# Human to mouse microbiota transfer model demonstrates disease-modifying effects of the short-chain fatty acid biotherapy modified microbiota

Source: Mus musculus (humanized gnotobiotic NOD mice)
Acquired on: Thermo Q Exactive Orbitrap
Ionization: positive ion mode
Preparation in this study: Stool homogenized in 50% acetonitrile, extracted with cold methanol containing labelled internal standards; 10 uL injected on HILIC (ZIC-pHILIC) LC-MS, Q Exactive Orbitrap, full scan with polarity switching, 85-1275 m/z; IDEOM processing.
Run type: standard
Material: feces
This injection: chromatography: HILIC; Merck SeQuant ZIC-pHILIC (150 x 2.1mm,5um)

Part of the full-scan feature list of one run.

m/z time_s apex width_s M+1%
224.0635 218 2.5e6 33 -
417.2175 218 1.0e6 28 -
280.1758 219 2.2e7 21 14
282.2794 219 4.6e6 43 -
416.2145 221 5.0e6 34 -
245.2310 221 1.3e6 16 -
254.2115 221 8.8e5 29 -
281.2673 221 8.6e5 28 -
247.2271 222 1.9e7 27 18
264.2536 222 1.4e7 27 16
308.1343 222 4.4e6 18 16
276.2173 222 3.9e6 21 18
308.2436 222 3.5e6 25 21
249.1699 222 2.0e6 21 -
288.2536 222 1.8e6 31 19
256.2639 222 1.5e6 34 -
277.1286 222 1.4e6 16 -
149.0236 223 7.5e6 27 -
223.0968 223 4.8e6 20 -
236.1132 223 2.3e6 17 -
209.1904 224 1.3e7 19 16
291.2169 224 3.5e6 20 -
192.1833 224 1.6e6 27 -
249.2062 224 1.3e6 19 -
177.0550 225 4.9e6 19 11
404.2070 225 3.0e6 27 -
361.1186 225 1.1e6 57 -
278.2481 225 9.6e5 28 -
333.1229 226 4.4e6 39 -
387.1805 226 3.5e6 32 -
109.1013 226 1.5e6 22 -
237.1853 226 1.1e6 26 -
171.1382 226 1.0e6 20 -
253.1803 226 8.8e5 32 -
233.1751 227 5.5e6 21 14
272.1859 227 3.3e6 14 -
255.1594 227 2.0e6 17 23
191.1799 228 9.2e6 24 -
244.2275 228 7.5e6 25 -
153.1277 228 6.2e6 21 -
135.1170 228 5.0e6 29 9
169.1226 228 1.5e6 46 -
121.1013 228 1.0e6 37 -
250.2013 228 1.9e6 21 -
151.1484 228 1.5e6 23 -
234.1339 229 1.3e6 48 -
107.0856 229 1.1e6 34 -
231.1233 229 1.0e6 18 -
183.0786 230 4.0e6 17 -
123.1170 230 2.0e6 23 -
200.2013 230 1.3e6 50 -
388.1836 230 9.7e5 27 -
316.2121 231 1.6e7 29 19
158.1543 231 6.3e6 17 11
500.3047 231 6.2e6 24 27
522.2869 231 4.3e6 26 32
482.2940 231 3.4e6 23 31
151.1119 231 2.1e6 26 -
239.1281 231 1.6e6 23 -
133.1013 231 1.3e6 22 -
334.1263 231 9.2e5 21 -
517.3313 232 2.6e7 24 31
464.2832 232 6.8e6 25 -
211.1700 233 1.4e6 31 -
183.1386 233 8.5e5 28 -
544.2689 234 1.7e6 30 38
465.2866 235 2.3e6 22 -
214.1804 235 1.0e6 35 -
235.1547 235 9.4e5 16 -
228.1961 236 1.9e7 35 14
220.0972 236 1.4e7 19 13
89.0596 236 4.6e6 15 -
160.0759 236 3.0e6 19 16
269.0999 236 2.7e6 77 -
174.1127 236 1.2e6 20 -
193.1591 236 9.8e5 19 -
188.0711 237 3.7e6 22 20
172.1700 237 3.2e6 49 11
229.1419 237 2.3e6 17 -
243.1835 237 1.7e6 26 -
207.1861 237 1.5e6 9 -
142.1228 237 9.6e5 18 -
151.0968 238 2.5e7 16 6
207.1389 238 3.1e6 17 -
175.0969 238 1.3e6 39 -
130.0865 238 1.3e6 20 -
207.2393 238 8.5e5 8 -
224.1859 239 1.9e8 16 11
133.0861 239 8.6e6 17 7
145.1226 239 6.0e6 16 9
207.1594 239 3.9e8 16 12
101.0958 239 1.4e6 12 -
243.2066 239 1.2e6 25 -
184.1337 239 1.1e6 27 -
89.0599 240 4.4e6 6 -
680.5161 240 2.7e6 97 27
224.2042 241 1.0e6 19 -
224.2223 243 9.1e5 7 -
200.1649 244 1.5e6 38 -
163.1332 245 2.9e6 16 10
251.1857 246 3.9e6 16 13
302.1601 247 1.7e6 24 -
186.1492 247 1.4e6 53 -
246.1700 247 8.8e5 21 -
211.1334 248 9.2e5 21 -
171.1496 251 1.1e6 19 -
159.0655 252 7.0e6 14 8
216.1962 252 9.6e5 20 -
226.1805 254 5.9e6 16 -
266.1727 254 1.1e6 16 -
183.1021 255 1.6e6 54 -
244.1911 256 1.1e7 16 15
149.1175 259 3.7e6 14 9
163.0757 261 2.3e6 41 12
207.1273 262 1.1e6 18 -
393.1448 263 2.3e6 35 24
227.0740 263 1.4e6 38 15
276.7283 264 1.0e6 66 38
343.2954 269 2.1e6 29 27
151.0757 274 8.5e6 27 10
119.0493 274 1.9e6 27 10
212.1649 274 1.1e6 18 15
128.9537 277 4.5e6 52 -
230.1754 277 1.2e6 16 -
207.0855 280 8.7e5 29 -
190.0867 281 1.4e7 33 -
173.1177 281 9.6e5 28 -
172.1336 282 3.6e6 52 10
206.0817 283 7.3e6 29 -
155.1069 283 1.6e6 38 -
193.1439 284 2.5e6 23 11
109.1013 286 1.2e6 63 -
210.1704 287 8.6e5 17 -
146.1178 292 1.2e6 23 9
431.2770 297 4.8e6 11 27
426.3218 297 4.2e7 10 28
355.2632 297 4.1e6 10 23
373.2732 297 3.2e6 9 26
834.6100 297 2.9e6 6 53
839.5640 297 2.4e6 7 55
191.0918 298 4.6e7 6 9
213.0738 298 9.4e6 7 9
208.1184 298 9.0e6 6 10
317.1133 298 3.8e6 11 18
135.1018 298 1.9e6 19 9
216.1599 298 1.7e6 6 -
91.0754 298 1.7e6 6 -
208.0976 298 1.1e6 6 25
102.0914 298 1.1e6 26 -
149.0236 299 4.2e6 7 9
184.0609 299 3.8e6 8 7
351.1375 299 2.9e6 5 21
289.1219 299 2.5e6 6 18
198.1493 299 1.7e6 7 -
195.0658 299 1.6e6 6 -
365.1497 299 1.4e6 7 20
173.0812 299 1.2e6 6 -
299.1490 299 1.1e6 6 -
209.0190 299 1.1e6 10 -
158.1179 299 9.4e5 16 -
239.1493 300 1.9e7 5 11
302.1963 300 1.4e7 5 16
256.1758 300 1.3e7 5 11
204.0660 300 5.3e6 27 13
599.4021 300 5.2e6 5 45
300.2028 300 3.6e6 11 39
169.0863 300 3.4e6 6 -
180.1023 300 3.0e6 18 12
222.0765 300 2.9e6 8 15
141.0912 300 2.9e6 5 -
164.0710 300 2.8e6 6 15
121.0649 300 2.6e6 18 9
143.1069 300 2.2e6 18 -
217.1074 300 1.9e6 6 9
185.1177 300 1.6e6 7 -
159.1019 300 1.5e6 5 -
372.2497 300 1.5e6 5 -
188.1286 300 1.5e6 7 -
171.1021 300 1.4e6 6 -
184.1337 300 1.4e6 6 -
196.0973 300 1.4e6 23 -
204.1234 300 1.3e6 6 -
187.0970 300 1.2e6 6 -
235.1180 300 1.2e6 5 -
285.1319 300 1.2e6 5 -
144.0446 300 1.2e6 32 -
252.1446 300 1.1e6 6 -
218.1292 300 1.1e6 25 -
402.2123 300 1.0e6 5 -
177.1126 300 9.2e5 6 -
311.1038 300 9.0e5 7 26
153.0913 300 8.9e5 8 -
174.1130 300 8.8e5 8 -
123.0806 300 8.8e5 6 -
165.0551 300 8.7e5 10 -
199.0971 300 8.6e5 6 -
202.1443 300 8.6e5 5 -
190.0503 300 8.6e5 33 -
95.0856 300 8.5e5 5 -
179.0707 300 8.5e5 7 -
195.1232 301 2.3e7 25 9
275.1061 301 8.3e6 14 12
448.1296 301 4.0e6 6 30
228.1794 301 2.6e6 17 -
167.1070 301 2.2e6 11 -
170.1179 301 1.3e6 16 -
212.0956 302 2.0e7 78 -
212.1496 302 2.9e6 25 -
297.0882 302 2.7e6 13 13
234.0774 302 2.3e6 54 -
243.0799 302 9.5e5 12 -
219.0633 302 8.4e5 18 -
140.1072 303 1.0e6 22 -
213.0992 306 1.5e6 57 -
373.2335 307 8.5e6 40 21
289.0976 307 2.1e6 26 -
214.0912 307 9.0e5 64 -
198.0436 307 8.6e5 18 -
258.1129 308 1.1e6 19 -
206.1293 309 4.7e6 26 12
176.0710 310 3.0e6 24 11
271.0997 316 1.7e6 9 -
149.0600 317 8.6e5 55 -
146.0603 320 6.9e7 24 10
130.0653 320 1.2e7 23 11
100.0758 320 4.1e6 67 -
213.0585 320 3.2e6 56 -
271.0113 320 2.2e6 11 -
271.1171 320 1.3e6 9 -
118.0652 322 4.0e6 24 -
271.0602 326 3.3e8 36 16
114.0915 326 4.1e6 34 -
271.0847 328 1.7e6 22 -
271.0909 331 2.6e6 34 -
271.0119 331 1.5e6 6 -
271.1171 331 9.4e5 5 -
124.0759 332 1.1e6 29 -
271.0211 334 1.3e6 7 -
271.1087 335 1.1e6 6 18
271.0110 340 8.4e5 10 15
195.0032 345 1.2e6 42 -
150.0552 346 9.5e7 41 8
122.0602 346 1.2e6 31 -
182.0816 347 6.1e7 41 11
168.1234 354 3.0e6 52 -
144.9824 357 7.0e6 69 5
151.0967 357 6.3e6 55 -
396.9569 369 1.1e6 40 -
387.2491 383 1.4e6 974 -
100.0758 384 1.8e6 10 -
696.5384 389 1.2e6 53 -
340.2597 391 4.8e7 937 45
453.3441 391 2.8e7 860 29
100.0758 392 1.9e6 11 -
679.5115 393 9.9e6 85 43
470.3706 393 4.7e6 128 30
227.1758 394 2.3e7 60 13
239.1393 398 2.0e6 22 -
267.1277 400 8.8e5 18 -
130.0865 404 1.1e6 64 -
199.0429 405 1.3e6 10 -
681.5182 405 1.0e6 62 -
217.1076 405 8.9e5 14 -
236.0920 406 1.0e6 7 18
136.0615 407 5.4e6 8 5
402.0713 407 1.0e6 7 19
272.1858 407 8.4e5 16 19
298.0968 407 1.5e8 8 13
304.3001 407 9.6e6 46 25
190.0503 408 2.8e6 6 13
183.0479 408 1.9e6 6 19
135.1017 409 1.2e6 8 -
157.0355 410 1.4e8 7 4
120.0480 410 3.5e6 20 5
101.0033 410 1.8e6 9 -
218.0816 410 1.2e6 14 15
123.0554 415 7.3e7 9 7
448.1299 416 9.9e5 18 36
124.0970 420 2.3e6 9 6
107.0704 420 1.7e6 9 5
188.1286 422 1.4e6 14 9
170.1179 422 1.2e6 15 12
166.0503 424 3.7e6 16 8
329.0924 429 9.2e5 23 17
144.9277 430 8.8e5 147 -
252.1094 431 4.2e7 16 11
136.0618 431 3.8e6 15 5
286.1077 431 2.1e6 42 -
128.9537 435 5.8e6 170 -
234.9182 437 1.2e6 132 -
178.0503 438 3.5e6 17 -
137.0712 440 9.2e5 14 9
168.9464 445 1.2e6 145 -
196.0610 450 1.1e6 16 12
210.1354 457 1.0e6 24 -
124.0519 458 1.8e6 8 -
121.0398 460 1.3e6 17 -
233.0164 460 1.2e6 19 -
139.0505 462 1.9e6 19 -
124.0581 462 1.8e6 14 -
192.0660 464 2.0e6 27 14
124.0221 466 4.1e6 7 -
124.0771 467 1.4e6 13 -
171.0848 468 1.9e6 15 -
124.0051 468 1.1e6 10 -
134.0813 469 4.4e6 13 8
124.0296 469 3.9e6 11 -
125.0365 470 1.6e6 21 -
152.0708 470 1.3e6 14 -
124.0395 471 5.5e8 21 6
170.0815 471 2.1e7 15 -
202.1807 471 4.4e6 24 -
250.0514 472 1.6e6 24 -
313.0384 472 1.2e6 24 -
124.0470 473 3.9e6 22 9
124.0024 473 1.5e6 25 -
599.4022 473 9.1e5 80 -
234.0773 476 1.2e7 22 7
190.0716 476 8.9e5 16 -
463.1553 477 1.5e6 16 -
230.0859 477 1.1e6 14 19
267.0379 477 9.7e5 15 -
193.0953 477 1.3e6 18 -
274.0497 477 8.9e5 16 -
457.1573 478 7.0e6 9 20
501.1209 478 4.7e6 11 -
168.0419 478 1.4e6 8 -
289.0201 478 1.1e6 15 -
168.0509 478 1.0e6 12 -
479.1391 479 3.5e6 10 19
563.1211 479 2.4e6 11 33
523.1028 479 1.6e6 13 23
186.0764 479 1.1e6 16 -
168.0658 480 1.5e8 17 9
150.0552 480 5.4e7 17 8
117.0547 480 1.2e7 14 5
462.1521 480 7.0e6 16 -
273.0460 480 6.8e6 18 -
99.0441 480 5.7e6 14 7
211.0717 480 1.8e6 13 -
167.0820 480 1.5e6 18 -
122.0603 480 1.2e6 17 -
113.0347 481 3.5e7 14 5
251.0641 481 1.9e7 14 10
229.0822 481 1.1e7 14 -
193.0612 481 1.7e6 15 17
502.1238 481 9.2e5 13 25
171.1132 482 4.4e6 326 -
104.0707 484 1.7e6 65 -
434.1568 486 1.8e6 11 -
131.0341 486 1.6e6 17 -
456.1384 486 1.5e6 11 -
113.0236 487 2.9e6 16 8
478.1209 487 8.6e5 11 -
206.0480 490 2.2e6 10 -
206.1123 490 1.9e6 7 -
206.0554 490 9.4e5 18 -
161.0792 492 3.5e6 16 6
206.0614 492 2.9e6 15 -
145.0525 492 1.7e6 14 -
206.0815 493 3.3e8 15 12
223.1080 493 4.3e6 12 15
228.0635 493 3.9e6 15 -
118.1228 493 2.6e6 15 9
428.1821 493 1.6e6 11 28
116.0708 494 3.8e7 14 5
160.0760 494 3.3e7 15 -
244.0374 494 4.4e6 15 14
433.1374 494 1.7e6 11 -
214.1723 495 1.5e6 11 -
117.0578 496 1.2e6 13 17
206.0978 497 1.5e6 16 -
290.0381 498 1.1e6 15 17
162.0553 513 1.2e6 21 14
268.1043 520 9.2e7 17 11
130.1592 528 1.4e7 41 9
164.0570 528 1.5e6 16 -
196.0834 530 2.1e6 16 7
174.0554 531 2.5e6 15 12
245.0635 534 1.2e6 29 11
314.0920 536 6.0e6 18 13
180.1023 536 8.4e5 15 11
324.1289 543 1.6e6 15 16
346.1108 543 1.0e6 13 -
150.1127 547 8.0e6 14 -
130.0652 549 2.2e6 15 -
176.0710 550 1.2e7 15 14
124.0395 550 2.3e6 25 -
136.0181 551 1.8e6 6 -
136.0399 552 2.2e6 4 -
136.1014 552 1.8e6 8 -
347.1497 552 1.1e6 20 -
345.0869 552 9.5e5 13 -
137.0591 553 1.4e7 17 -
136.0822 553 7.4e6 9 -
136.0705 553 4.7e6 18 -
136.1046 553 2.0e6 16 -
136.0620 555 7.8e8 17 6
119.0354 555 5.5e6 16 -
141.1136 558 7.5e6 24 -
